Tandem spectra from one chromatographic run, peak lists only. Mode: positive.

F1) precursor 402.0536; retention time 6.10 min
1) 212.069: 685
2) 214.086: 409
3) 229.071: 342
4) 230.080: 778
5) 233.138: 465
6) 244.095: 407
7) 256.095: 407
8) 272.091: 332
9) 283.154: 626
10) 284.163: 592
11) 300.157: 1000
12) 328.155: 370
13) 342.170: 667
14) 360.179: 340

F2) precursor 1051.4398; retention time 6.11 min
1) 473.378: 31
2) 537.391: 1000
3) 538.394: 337
4) 539.390: 144

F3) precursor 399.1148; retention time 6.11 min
1) 191.059: 287
2) 198.056: 401
3) 212.070: 342
4) 213.079: 319
5) 226.087: 498
6) 230.080: 443
7) 233.140: 437
8) 242.080: 306
9) 282.155: 323
10) 283.155: 1000
11) 284.165: 713
12) 300.156: 958
13) 328.155: 290
14) 342.174: 619

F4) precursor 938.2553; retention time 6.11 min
1) 146.982: 246
2) 242.175: 262
3) 321.146: 564
4) 322.156: 240
5) 359.133: 240
6) 419.181: 391
7) 420.192: 285
8) 421.184: 341
9) 421.226: 760
10) 422.224: 452
11) 424.386: 302
12) 537.386: 1000
13) 538.393: 615
14) 825.141: 240

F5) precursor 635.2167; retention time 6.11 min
1) 158.970: 392
2) 173.962: 423
3) 220.873: 577
4) 222.987: 402
5) 242.928: 423
6) 250.972: 433
7) 365.124: 536
8) 371.166: 1000
9) 373.177: 474
10) 408.112: 402
11) 463.129: 443
12) 565.723: 464
13) 618.167: 515
14) 629.875: 443

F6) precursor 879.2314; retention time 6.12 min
1) 114.002: 121
2) 241.003: 106
3) 283.751: 97
4) 312.812: 114
5) 323.772: 161
6) 365.137: 1000
7) 366.133: 304
8) 366.194: 114
9) 405.190: 126
10) 456.161: 97
11) 537.395: 478
12) 537.460: 119
13) 538.398: 119
14) 539.385: 153

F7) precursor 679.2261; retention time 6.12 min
1) 210.853: 593
2) 236.966: 759
3) 253.235: 1000
4) 359.178: 741
5) 365.117: 574
6) 366.152: 667
7) 371.170: 759
8) 371.227: 741
9) 392.743: 574
10) 394.354: 704
11) 404.021: 648
12) 433.126: 852
13) 437.187: 611
14) 677.446: 704

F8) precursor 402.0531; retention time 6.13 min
1) 107.079: 452
2) 185.081: 452
3) 190.089: 438
4) 212.069: 699
5) 213.069: 562
6) 229.072: 534
7) 230.079: 562
8) 233.138: 794
9) 244.096: 1000
10) 272.083: 431
11) 272.161: 521
12) 284.161: 767
13) 300.159: 562
14) 342.168: 808

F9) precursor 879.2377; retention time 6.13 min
1) 234.997: 75
2) 243.086: 64
3) 244.725: 68
4) 314.938: 66
5) 331.833: 68
6) 365.135: 1000
7) 366.135: 121
8) 439.149: 106
9) 522.151: 74
10) 537.400: 156
11) 553.099: 74
12) 587.053: 68
13) 721.866: 68
14) 856.169: 63

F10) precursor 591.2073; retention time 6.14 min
1) 357.159: 516
2) 378.134: 547
3) 378.193: 578
4) 399.191: 609
5) 421.161: 609
6) 421.754: 703
7) 441.112: 594
8) 469.127: 641
9) 500.153: 688
10) 544.176: 859
11) 577.123: 688
12) 579.449: 563
13) 586.503: 1000
14) 589.389: 688

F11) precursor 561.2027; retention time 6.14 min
1) 110.975: 617
2) 119.986: 362
3) 158.962: 479
4) 216.927: 553
5) 227.951: 372
6) 292.841: 468
7) 333.943: 330
8) 371.154: 596
9) 373.166: 319
10) 433.139: 340
11) 509.346: 330
12) 532.682: 319
13) 536.829: 415
14) 559.378: 1000

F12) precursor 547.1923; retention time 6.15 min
1) 105.072: 626
2) 139.891: 533
3) 189.916: 573
4) 235.046: 667
5) 263.039: 613
6) 277.085: 600
7) 334.060: 573
8) 353.150: 613
9) 371.162: 1000
10) 392.034: 560
11) 409.034: 507
12) 482.250: 547
13) 510.610: 720
14) 516.292: 573

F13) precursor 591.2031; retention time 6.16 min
1) 133.083: 792
2) 204.062: 773
3) 248.099: 868
4) 284.163: 717
5) 311.297: 830
6) 317.132: 755
7) 350.149: 868
8) 365.140: 755
9) 371.163: 849
10) 384.801: 943
11) 410.738: 698
12) 503.305: 773
13) 517.088: 736
14) 533.220: 1000

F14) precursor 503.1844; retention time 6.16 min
1) 164.881: 911
2) 218.066: 840
3) 237.037: 714
4) 311.023: 750
5) 320.016: 696
6) 357.148: 911
7) 365.153: 1000
8) 371.165: 732
9) 381.272: 696
10) 383.148: 714
11) 385.164: 768
12) 399.283: 679
13) 419.175: 696
14) 467.289: 803

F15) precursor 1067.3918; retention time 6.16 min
1) 164.975: 459
2) 236.936: 398
3) 278.256: 571
4) 313.184: 449
5) 350.887: 367
6) 456.136: 347
7) 537.384: 367
8) 553.370: 1000
9) 554.181: 347
10) 554.397: 408
11) 639.121: 347
12) 719.318: 357
13) 848.065: 357
14) 877.422: 367

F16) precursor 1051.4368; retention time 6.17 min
1) 537.393: 1000
2) 538.399: 400
3) 539.394: 126

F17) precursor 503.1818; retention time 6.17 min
1) 172.010: 691
2) 232.988: 782
3) 238.252: 727
4) 243.006: 818
5) 275.114: 818
6) 287.994: 709
7) 294.267: 673
8) 322.049: 691
9) 383.163: 872
10) 408.366: 673
11) 409.191: 1000
12) 437.179: 673
13) 469.201: 709
14) 484.311: 782

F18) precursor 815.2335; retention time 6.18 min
1) 134.996: 335
2) 271.161: 343
3) 272.148: 287
4) 301.072: 294
5) 303.127: 301
6) 312.988: 266
7) 372.171: 273
8) 375.191: 287
9) 389.171: 329
10) 440.151: 287
11) 506.754: 301
12) 537.392: 1000
13) 538.357: 280
14) 539.382: 280

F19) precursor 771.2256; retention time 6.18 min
1) 115.076: 559
2) 136.083: 915
3) 142.058: 576
4) 164.922: 712
5) 172.925: 1000
6) 243.128: 678
7) 347.169: 627
8) 371.155: 966
9) 420.186: 813
10) 422.286: 729
11) 517.125: 763
12) 537.378: 780
13) 685.382: 627
14) 733.329: 627

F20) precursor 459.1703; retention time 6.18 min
1) 240.963: 638
2) 270.971: 830
3) 278.947: 532
4) 311.999: 958
5) 329.073: 1000
6) 371.170: 723
7) 373.075: 702
8) 373.174: 936
9) 376.256: 702
10) 390.082: 681
11) 416.104: 511
12) 428.286: 851
13) 435.147: 617
14) 457.293: 851

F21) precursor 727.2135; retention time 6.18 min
1) 95.051: 724
2) 109.975: 776
3) 232.087: 828
4) 238.863: 689
5) 250.919: 966
6) 399.172: 724
7) 400.178: 914
8) 407.128: 689
9) 463.245: 1000
10) 537.387: 931
11) 568.369: 811
12) 588.598: 742
13) 669.013: 914
14) 723.970: 742

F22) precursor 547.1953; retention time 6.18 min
1) 137.055: 860
2) 159.038: 800
3) 217.095: 280
4) 243.003: 820
5) 296.874: 540
6) 329.095: 680
7) 333.038: 840
8) 340.199: 340
9) 357.152: 640
10) 371.155: 1000
11) 401.162: 800
12) 469.124: 560
13) 483.776: 540
14) 545.408: 460

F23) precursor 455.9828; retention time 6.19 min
1) 201.130: 1000
2) 206.083: 89
3) 361.226: 428
4) 362.900: 89
5) 371.167: 714
6) 372.166: 696
7) 374.163: 732
8) 390.790: 89
9) 399.482: 696
10) 402.786: 750
11) 410.149: 589
12) 419.061: 893
13) 447.184: 89
14) 449.170: 161

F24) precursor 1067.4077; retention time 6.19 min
1) 132.987: 232
2) 301.210: 202
3) 314.186: 444
4) 330.190: 207
5) 357.163: 207
6) 359.148: 197
7) 371.159: 187
8) 416.080: 258
9) 460.858: 212
10) 553.377: 1000
11) 554.385: 197
12) 719.326: 333
13) 814.469: 242
14) 836.956: 197

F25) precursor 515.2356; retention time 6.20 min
1) 104.999: 807
2) 115.023: 710
3) 132.016: 317
4) 133.029: 683
5) 143.017: 1000
6) 161.023: 545
7) 182.058: 317
8) 258.082: 345
9) 321.396: 310
10) 322.042: 352
11) 330.237: 372
12) 355.157: 338
13) 413.096: 345
14) 421.186: 310

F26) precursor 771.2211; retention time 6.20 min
1) 158.967: 710
2) 171.053: 726
3) 207.161: 661
4) 262.100: 597
5) 349.096: 597
6) 359.201: 1000
7) 371.162: 645
8) 446.113: 887
9) 471.406: 661
10) 481.249: 855
11) 503.948: 645
12) 557.339: 645
13) 589.979: 742
14) 686.385: 742

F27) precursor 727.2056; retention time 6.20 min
1) 200.093: 667
2) 215.091: 950
3) 248.212: 733
4) 265.962: 750
5) 271.167: 867
6) 272.161: 667
7) 278.990: 750
8) 282.863: 700
9) 306.128: 884
10) 329.203: 733
11) 376.194: 900
12) 463.253: 667
13) 632.997: 700
14) 642.344: 1000

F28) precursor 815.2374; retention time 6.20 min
1) 199.111: 165
2) 203.065: 186
3) 226.937: 156
4) 250.972: 208
5) 271.157: 221
6) 287.137: 212
7) 371.169: 229
8) 445.134: 204
9) 477.115: 156
10) 485.235: 191
11) 510.232: 199
12) 537.390: 1000
13) 564.158: 156
14) 741.310: 199

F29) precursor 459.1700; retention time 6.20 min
1) 126.108: 837
2) 132.991: 816
3) 135.010: 837
4) 207.030: 1000
5) 252.084: 959
6) 315.033: 755
7) 315.815: 735
8) 325.182: 755
9) 371.143: 694
10) 373.308: 857
11) 388.335: 714
12) 396.179: 775
13) 431.368: 959
14) 443.255: 878

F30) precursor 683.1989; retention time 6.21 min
1) 144.038: 877
2) 166.097: 825
3) 199.092: 895
4) 232.080: 825
5) 287.154: 1000
6) 356.389: 860
7) 419.215: 877
8) 453.127: 842
9) 490.581: 860
10) 537.384: 982
11) 538.402: 877
12) 634.675: 895
13) 650.883: 895
14) 681.414: 930

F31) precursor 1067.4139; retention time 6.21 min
1) 108.107: 404
2) 251.986: 368
3) 371.162: 456
4) 373.155: 395
5) 522.460: 360
6) 537.392: 702
7) 539.373: 386
8) 551.439: 368
9) 553.364: 877
10) 553.383: 1000
11) 554.375: 518
12) 578.922: 368
13) 719.316: 342
14) 851.290: 491

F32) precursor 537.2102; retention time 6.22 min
1) 128.946: 778
2) 158.965: 722
3) 216.974: 722
4) 276.268: 1000
5) 301.148: 778
6) 315.175: 741
7) 369.218: 833
8) 371.152: 778
9) 385.965: 722
10) 424.090: 889
11) 424.117: 778
12) 530.214: 759
13) 534.327: 907
14) 535.337: 907

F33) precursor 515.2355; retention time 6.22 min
1) 105.001: 167
2) 115.023: 179
3) 115.906: 195
4) 116.023: 160
5) 128.132: 206
6) 133.030: 163
7) 143.018: 1000
8) 144.024: 171
9) 161.024: 195
10) 337.971: 160
11) 370.173: 175
12) 370.223: 160
13) 371.164: 210
14) 476.359: 179

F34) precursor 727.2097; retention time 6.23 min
1) 184.129: 718
2) 186.082: 676
3) 228.131: 634
4) 243.115: 1000
5) 244.118: 662
6) 252.884: 591
7) 287.151: 620
8) 375.203: 662
9) 391.180: 591
10) 451.396: 704
11) 479.258: 620
12) 550.336: 634
13) 570.739: 690
14) 627.401: 704

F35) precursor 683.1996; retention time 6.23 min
1) 126.065: 328
2) 171.068: 306
3) 184.108: 306
4) 199.103: 306
5) 221.782: 336
6) 228.128: 328
7) 276.129: 343
8) 435.230: 373
9) 458.255: 321
10) 543.759: 425
11) 597.320: 1000
12) 598.335: 313
13) 600.321: 313
14) 681.414: 321

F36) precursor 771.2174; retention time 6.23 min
1) 218.917: 1000
2) 243.935: 827
3) 255.950: 827
4) 291.232: 711
5) 292.895: 788
6) 317.167: 846
7) 336.903: 884
8) 347.169: 750
9) 350.253: 808
10) 439.175: 788
11) 555.090: 750
12) 761.655: 788
13) 762.238: 866
14) 769.508: 884

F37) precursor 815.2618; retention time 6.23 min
1) 301.135: 45
2) 369.208: 36
3) 537.394: 1000
4) 538.394: 322
5) 539.395: 159

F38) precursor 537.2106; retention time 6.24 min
1) 176.050: 500
2) 228.983: 637
3) 253.007: 675
4) 260.932: 538
5) 261.057: 463
6) 294.028: 525
7) 301.162: 788
8) 364.893: 613
9) 369.210: 1000
10) 369.664: 538
11) 420.810: 538
12) 421.247: 613
13) 436.177: 500
14) 448.731: 500

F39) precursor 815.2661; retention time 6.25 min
1) 537.393: 1000
2) 538.398: 359
3) 539.390: 132

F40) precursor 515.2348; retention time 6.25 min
1) 105.003: 157
2) 115.021: 132
3) 116.030: 188
4) 124.056: 129
5) 133.035: 139
6) 143.018: 1000
7) 145.022: 160
8) 190.973: 181
9) 235.125: 150
10) 253.774: 143
11) 299.069: 150
12) 301.145: 125
13) 365.144: 139
14) 371.149: 139

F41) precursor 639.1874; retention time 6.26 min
1) 142.063: 289
2) 144.041: 272
3) 215.085: 411
4) 216.096: 311
5) 230.106: 289
6) 272.161: 294
7) 287.143: 317
8) 303.144: 289
9) 361.177: 367
10) 375.210: 355
11) 393.193: 317
12) 425.810: 300
13) 516.966: 306
14) 553.291: 1000

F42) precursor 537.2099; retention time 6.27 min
1) 157.103: 1000
2) 175.148: 980
3) 198.029: 706
4) 303.147: 823
5) 305.213: 608
6) 308.896: 647
7) 317.940: 686
8) 370.218: 902
9) 395.961: 823
10) 432.833: 804
11) 437.258: 863
12) 460.178: 863
13) 503.712: 863
14) 537.207: 706

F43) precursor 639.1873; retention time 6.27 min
1) 155.066: 785
2) 170.083: 471
3) 199.988: 520
4) 215.089: 853
5) 227.116: 481
6) 243.116: 559
7) 287.154: 667
8) 353.333: 471
9) 400.150: 549
10) 538.402: 510
11) 553.294: 1000
12) 559.379: 539
13) 608.502: 530
14) 623.573: 471

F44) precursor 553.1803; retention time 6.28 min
1) 111.046: 114
2) 131.052: 97
3) 155.066: 126
4) 156.077: 101
5) 171.061: 93
6) 199.099: 120
7) 208.145: 95
8) 215.087: 85
9) 230.117: 108
10) 287.139: 126
11) 301.127: 97
12) 465.246: 161
13) 466.254: 112
14) 551.351: 1000

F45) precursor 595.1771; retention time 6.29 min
1) 111.039: 445
2) 146.035: 261
3) 171.062: 802
4) 215.084: 251
5) 230.117: 271
6) 232.095: 314
7) 264.108: 271
8) 271.148: 343
9) 284.882: 246
10) 347.178: 425
11) 454.096: 324
12) 469.249: 271
13) 509.272: 1000
14) 593.242: 309

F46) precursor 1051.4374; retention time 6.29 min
1) 537.393: 1000
2) 538.395: 370
3) 539.394: 104

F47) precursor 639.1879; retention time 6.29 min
1) 111.040: 788
2) 112.049: 682
3) 142.065: 712
4) 144.077: 682
5) 156.077: 727
6) 186.095: 818
7) 189.077: 803
8) 199.087: 818
9) 202.071: 803
10) 209.131: 727
11) 326.932: 712
12) 391.203: 743
13) 495.570: 818
14) 553.296: 1000

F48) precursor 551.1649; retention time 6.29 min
1) 127.041: 571
2) 142.064: 662
3) 155.066: 779
4) 171.074: 792
5) 183.091: 662
6) 186.090: 1000
7) 201.076: 623
8) 271.154: 571
9) 392.180: 571
10) 394.264: 675
11) 414.125: 675
12) 465.245: 987
13) 479.272: 649
14) 493.309: 649

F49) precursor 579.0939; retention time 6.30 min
1) 112.957: 218
2) 131.109: 207
3) 171.934: 229
4) 217.027: 240
5) 240.963: 307
6) 242.953: 240
7) 244.952: 224
8) 247.920: 240
9) 301.144: 1000
10) 307.069: 291
11) 371.151: 419
12) 375.716: 363
13) 412.167: 307
14) 577.430: 235

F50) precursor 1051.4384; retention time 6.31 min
1) 537.394: 1000
2) 538.397: 399
3) 539.395: 133
4) 540.392: 32

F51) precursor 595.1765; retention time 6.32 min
1) 125.011: 400
2) 146.017: 470
3) 163.056: 417
4) 201.071: 417
5) 205.866: 426
6) 218.095: 652
7) 264.060: 644
8) 292.045: 435
9) 411.094: 913
10) 454.095: 1000
11) 471.013: 461
12) 537.392: 644
13) 577.477: 417
14) 592.767: 487

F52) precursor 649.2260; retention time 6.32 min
1) 155.030: 755
2) 182.201: 981
3) 351.980: 811
4) 369.201: 849
5) 373.020: 679
6) 434.167: 717
7) 481.262: 698
8) 487.320: 792
9) 516.749: 887
10) 566.581: 736
11) 572.471: 698
12) 580.600: 679
13) 600.565: 736
14) 617.144: 1000

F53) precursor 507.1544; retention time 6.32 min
1) 112.050: 638
2) 113.932: 542
3) 155.070: 832
4) 171.058: 1000
5) 201.031: 542
6) 202.074: 615
7) 231.030: 626
8) 234.186: 566
9) 243.123: 638
10) 259.119: 819
11) 274.135: 638
12) 424.157: 687
13) 461.473: 578
14) 500.345: 638

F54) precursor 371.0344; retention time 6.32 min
1) 133.086: 769
2) 142.159: 739
3) 185.027: 523
4) 200.938: 631
5) 202.082: 847
6) 229.987: 508
7) 255.225: 677
8) 268.265: 769
9) 273.147: 508
10) 301.127: 585
11) 310.293: 477
12) 324.328: 1000
13) 368.380: 539
14) 368.445: 723

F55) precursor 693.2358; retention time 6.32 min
1) 140.077: 673
2) 142.153: 808
3) 222.785: 923
4) 274.135: 808
5) 286.938: 654
6) 338.879: 693
7) 371.166: 731
8) 389.190: 808
9) 398.957: 731
10) 410.895: 654
11) 447.240: 1000
12) 537.398: 846
13) 547.040: 693
14) 668.766: 673

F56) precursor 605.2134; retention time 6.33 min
1) 128.962: 857
2) 132.994: 1000
3) 246.903: 661
4) 371.161: 928
5) 414.149: 750
6) 417.213: 732
7) 447.131: 715
8) 449.390: 947
9) 459.090: 661
10) 476.081: 947
11) 538.393: 786
12) 538.423: 768
13) 562.548: 715
14) 587.242: 803

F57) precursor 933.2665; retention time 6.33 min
1) 107.964: 188
2) 135.857: 179
3) 172.919: 116
4) 201.127: 134
5) 283.081: 140
6) 286.106: 134
7) 292.899: 131
8) 371.171: 125
9) 402.654: 131
10) 419.180: 199
11) 419.219: 152
12) 537.392: 1000
13) 538.397: 562
14) 539.413: 155

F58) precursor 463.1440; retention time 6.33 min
1) 133.833: 797
2) 171.064: 779
3) 188.069: 779
4) 191.100: 746
5) 218.052: 746
6) 219.079: 695
7) 238.986: 695
8) 262.145: 881
9) 356.866: 1000
10) 365.151: 864
11) 377.188: 831
12) 385.313: 983
13) 390.672: 1000
14) 401.182: 965

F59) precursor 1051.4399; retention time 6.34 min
1) 537.393: 1000
2) 538.396: 362
3) 539.394: 145

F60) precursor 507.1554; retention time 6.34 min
1) 107.105: 525
2) 111.040: 722
3) 156.949: 426
4) 172.031: 394
5) 199.097: 729
6) 200.017: 492
7) 201.037: 385
8) 216.125: 459
9) 243.124: 402
10) 259.104: 664
11) 421.213: 1000
12) 500.344: 394
13) 503.957: 418
14) 505.343: 541

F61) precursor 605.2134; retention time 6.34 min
1) 237.018: 382
2) 246.040: 313
3) 269.279: 313
4) 286.914: 330
5) 329.243: 547
6) 388.845: 339
7) 395.070: 339
8) 417.798: 330
9) 437.245: 409
10) 451.125: 330
11) 456.152: 322
12) 482.931: 348
13) 537.399: 1000
14) 560.090: 330

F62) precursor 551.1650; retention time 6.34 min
1) 139.099: 739
2) 142.058: 877
3) 156.080: 923
4) 213.110: 616
5) 215.087: 662
6) 248.237: 600
7) 259.108: 754
8) 287.148: 692
9) 345.121: 631
10) 356.152: 785
11) 441.501: 600
12) 459.768: 862
13) 516.151: 908
14) 525.298: 1000

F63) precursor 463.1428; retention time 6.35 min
1) 184.105: 568
2) 187.968: 494
3) 201.073: 547
4) 211.874: 505
5) 219.079: 494
6) 252.241: 568
7) 337.161: 652
8) 363.176: 558
9) 367.784: 494
10) 379.201: 505
11) 383.151: 768
12) 385.289: 1000
13) 419.163: 568
14) 437.205: 600

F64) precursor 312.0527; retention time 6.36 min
1) 188.072: 258
2) 199.063: 314
3) 212.068: 576
4) 213.078: 557
5) 214.085: 637
6) 226.085: 586
7) 227.093: 364
8) 228.102: 271
9) 240.102: 1000
10) 241.103: 280
11) 254.078: 228
12) 254.120: 264
13) 268.097: 381
14) 284.164: 404

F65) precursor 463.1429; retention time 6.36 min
1) 98.019: 745
2) 111.040: 963
3) 130.036: 836
4) 141.061: 891
5) 199.093: 818
6) 224.986: 818
7) 245.136: 800
8) 287.967: 1000
9) 321.185: 763
10) 337.154: 782
11) 377.075: 800
12) 395.078: 745
13) 401.165: 727
14) 417.144: 727

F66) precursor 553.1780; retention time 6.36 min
1) 155.087: 183
2) 156.069: 180
3) 170.091: 150
4) 177.108: 255
5) 192.100: 150
6) 199.093: 142
7) 265.057: 139
8) 318.977: 183
9) 357.159: 146
10) 434.379: 142
11) 466.241: 146
12) 512.131: 146
13) 535.331: 176
14) 551.352: 1000

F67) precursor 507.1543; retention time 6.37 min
1) 105.074: 623
2) 127.035: 882
3) 171.061: 882
4) 217.024: 482
5) 218.931: 553
6) 222.898: 541
7) 243.118: 1000
8) 244.137: 517
9) 287.164: 565
10) 381.202: 506
11) 383.136: 541
12) 419.166: 659
13) 421.204: 870
14) 505.308: 553

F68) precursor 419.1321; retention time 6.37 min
1) 140.068: 1000
2) 140.921: 792
3) 146.093: 979
4) 149.016: 833
5) 156.067: 812
6) 214.061: 792
7) 290.068: 854
8) 293.134: 833
9) 320.886: 770
10) 335.298: 792
11) 347.258: 687
12) 352.279: 854
13) 360.246: 666
14) 400.297: 792

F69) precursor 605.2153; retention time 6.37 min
1) 136.973: 351
2) 173.082: 423
3) 180.948: 443
4) 282.278: 412
5) 395.320: 412
6) 467.702: 351
7) 476.393: 402
8) 492.973: 371
9) 523.339: 443
10) 537.393: 1000
11) 538.387: 547
12) 539.405: 412
13) 596.047: 382
14) 602.605: 392

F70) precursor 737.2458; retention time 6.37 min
1) 277.092: 811
2) 371.156: 608
3) 404.209: 473
4) 456.280: 527
5) 529.710: 527
6) 537.382: 838
7) 538.386: 1000
8) 556.733: 703
9) 578.750: 460
10) 615.617: 595
11) 633.302: 500
12) 674.305: 514
13) 702.138: 473
14) 735.480: 527

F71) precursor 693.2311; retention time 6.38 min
1) 158.970: 562
2) 162.939: 578
3) 234.997: 609
4) 270.974: 531
5) 288.917: 609
6) 331.881: 547
7) 362.903: 781
8) 421.713: 547
9) 477.958: 750
10) 479.905: 594
11) 537.388: 641
12) 571.552: 656
13) 607.408: 625
14) 614.137: 1000

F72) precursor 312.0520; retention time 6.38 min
1) 175.063: 439
2) 212.075: 549
3) 213.074: 674
4) 214.087: 729
5) 226.084: 718
6) 227.094: 349
7) 228.103: 427
8) 230.111: 361
9) 240.102: 1000
10) 241.102: 459
11) 254.114: 388
12) 268.094: 388
13) 284.165: 361
14) 285.168: 314

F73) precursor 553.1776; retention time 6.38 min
1) 169.078: 177
2) 177.111: 177
3) 182.833: 173
4) 198.172: 197
5) 321.043: 157
6) 345.243: 157
7) 386.983: 213
8) 440.075: 369
9) 473.353: 157
10) 512.316: 217
11) 550.327: 157
12) 550.645: 161
13) 550.692: 169
14) 551.354: 1000

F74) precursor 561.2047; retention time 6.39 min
1) 177.055: 607
2) 184.889: 689
3) 186.093: 623
4) 245.061: 738
5) 251.121: 508
6) 339.139: 508
7) 371.166: 590
8) 442.886: 459
9) 447.266: 557
10) 453.068: 1000
11) 544.404: 721
12) 557.269: 607
13) 559.295: 557
14) 559.399: 525

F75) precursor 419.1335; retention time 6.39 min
1) 171.061: 1000
2) 220.933: 846
3) 243.838: 654
4) 277.129: 596
5) 293.134: 692
6) 306.874: 596
7) 349.193: 327
8) 395.316: 519
9) 417.107: 731

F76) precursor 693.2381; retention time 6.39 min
1) 128.956: 783
2) 170.965: 870
3) 288.927: 848
4) 312.165: 957
5) 371.172: 848
6) 372.168: 1000
7) 413.129: 826
8) 456.808: 717
9) 526.741: 783
10) 538.338: 848
11) 539.359: 957
12) 562.397: 957
13) 600.009: 761
14) 616.274: 848

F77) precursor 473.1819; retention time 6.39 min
1) 105.961: 904
2) 137.006: 827
3) 140.086: 538
4) 151.005: 866
5) 154.889: 962
6) 156.989: 500
7) 204.862: 1000
8) 287.795: 519
9) 379.150: 673
10) 385.172: 442
11) 387.140: 654
12) 391.184: 673
13) 403.182: 519
14) 406.173: 789

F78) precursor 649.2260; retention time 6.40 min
1) 128.958: 1000
2) 132.987: 786
3) 135.007: 750
4) 228.056: 964
5) 238.882: 679
6) 280.108: 661
7) 311.258: 715
8) 371.162: 661
9) 394.272: 715
10) 472.734: 715
11) 503.328: 679
12) 538.403: 643
13) 614.295: 804
14) 616.823: 679

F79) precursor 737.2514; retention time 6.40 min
1) 128.951: 740
2) 218.940: 780
3) 234.927: 900
4) 323.007: 1000
5) 339.154: 700
6) 364.878: 900
7) 373.151: 740
8) 386.161: 720
9) 410.157: 840
10) 436.780: 740
11) 442.133: 800
12) 446.866: 820
13) 562.232: 740
14) 566.236: 780

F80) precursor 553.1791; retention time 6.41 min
1) 117.962: 452
2) 121.895: 473
3) 146.028: 591
4) 218.078: 409
5) 221.036: 452
6) 250.185: 473
7) 321.053: 505
8) 382.205: 538
9) 425.219: 430
10) 426.315: 484
11) 440.076: 559
12) 473.351: 731
13) 504.404: 484
14) 551.347: 1000

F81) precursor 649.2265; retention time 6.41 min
1) 108.959: 655
2) 128.960: 918
3) 158.968: 655
4) 160.094: 836
5) 228.056: 639
6) 311.926: 721
7) 359.235: 721
8) 372.179: 1000
9) 375.249: 606
10) 493.884: 606
11) 537.401: 738
12) 557.428: 655
13) 593.242: 721
14) 603.451: 705

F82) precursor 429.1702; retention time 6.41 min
1) 155.008: 694
2) 237.975: 81
3) 272.040: 839
4) 309.323: 435
5) 311.292: 1000
6) 311.996: 274
7) 312.316: 419
8) 343.138: 710
9) 360.379: 226
10) 371.154: 468
11) 388.315: 81
12) 404.193: 597
13) 426.315: 355

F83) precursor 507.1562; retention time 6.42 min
1) 160.038: 369
2) 171.066: 355
3) 172.065: 291
4) 193.029: 340
5) 205.056: 305
6) 215.088: 340
7) 272.973: 404
8) 299.028: 269
9) 302.158: 383
10) 303.813: 277
11) 381.121: 291
12) 400.178: 269
13) 421.217: 489
14) 505.322: 1000

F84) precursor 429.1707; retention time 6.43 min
1) 102.062: 619
2) 208.128: 508
3) 224.879: 698
4) 225.150: 635
5) 261.131: 746
6) 266.121: 508
7) 303.182: 508
8) 311.298: 1000
9) 313.203: 698
10) 371.162: 556
11) 383.140: 572
12) 409.174: 603
13) 417.144: 587
14) 427.273: 731

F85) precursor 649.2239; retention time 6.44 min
1) 137.066: 672
2) 213.131: 896
3) 232.090: 724
4) 293.178: 672
5) 343.212: 741
6) 371.161: 827
7) 406.702: 1000
8) 464.089: 793
9) 482.075: 931
10) 538.380: 759
11) 565.156: 862
12) 575.107: 776
13) 601.370: 759
14) 645.375: 949

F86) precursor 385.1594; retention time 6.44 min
1) 171.009: 576
2) 199.109: 500
3) 225.004: 76
4) 228.057: 454
5) 234.031: 1000
6) 240.839: 227
7) 242.873: 682
8) 264.280: 151
9) 297.080: 530
10) 297.272: 833
11) 324.317: 409
12) 327.234: 530
13) 376.693: 76

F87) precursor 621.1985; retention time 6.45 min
1) 219.058: 252
2) 240.962: 1000
3) 242.960: 333
4) 242.991: 222
5) 287.164: 227
6) 409.143: 278
7) 429.510: 263
8) 537.389: 429
9) 577.321: 359
10) 579.327: 242
11) 580.338: 252
12) 618.376: 258
13) 619.307: 227
14) 619.433: 369

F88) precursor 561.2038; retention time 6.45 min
1) 111.076: 604
2) 144.931: 484
3) 172.106: 495
4) 218.961: 495
5) 235.974: 495
6) 241.077: 451
7) 293.175: 1000
8) 305.154: 451
9) 308.875: 472
10) 319.358: 495
11) 339.150: 484
12) 346.764: 550
13) 497.335: 472
14) 559.247: 615

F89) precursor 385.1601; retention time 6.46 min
1) 127.053: 96
2) 151.970: 1000
3) 174.993: 1000
4) 195.076: 673
5) 198.982: 731
6) 212.057: 481
7) 234.921: 615
8) 255.123: 308
9) 324.324: 712

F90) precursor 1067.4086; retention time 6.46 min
1) 161.017: 204
2) 219.117: 194
3) 220.941: 227
4) 226.951: 213
5) 299.933: 218
6) 371.158: 264
7) 443.908: 282
8) 505.799: 199
9) 537.397: 361
10) 538.388: 204
11) 553.367: 1000
12) 554.376: 296
13) 555.374: 431
14) 632.946: 213

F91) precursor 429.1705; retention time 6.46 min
1) 97.068: 754
2) 155.035: 639
3) 157.081: 655
4) 158.962: 623
5) 165.093: 623
6) 175.146: 639
7) 228.065: 688
8) 250.068: 508
9) 261.141: 557
10) 300.154: 639
11) 311.290: 1000
12) 321.178: 737
13) 349.289: 525
14) 371.153: 557

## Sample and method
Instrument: maXis
Study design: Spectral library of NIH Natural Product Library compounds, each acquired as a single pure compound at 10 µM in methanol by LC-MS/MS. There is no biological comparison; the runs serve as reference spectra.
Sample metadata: method: Bruker maXis qTOF, positive ESI, C18 reversed phase LC-MS/MS; run type: standard
Title: NIH Natural Products Library
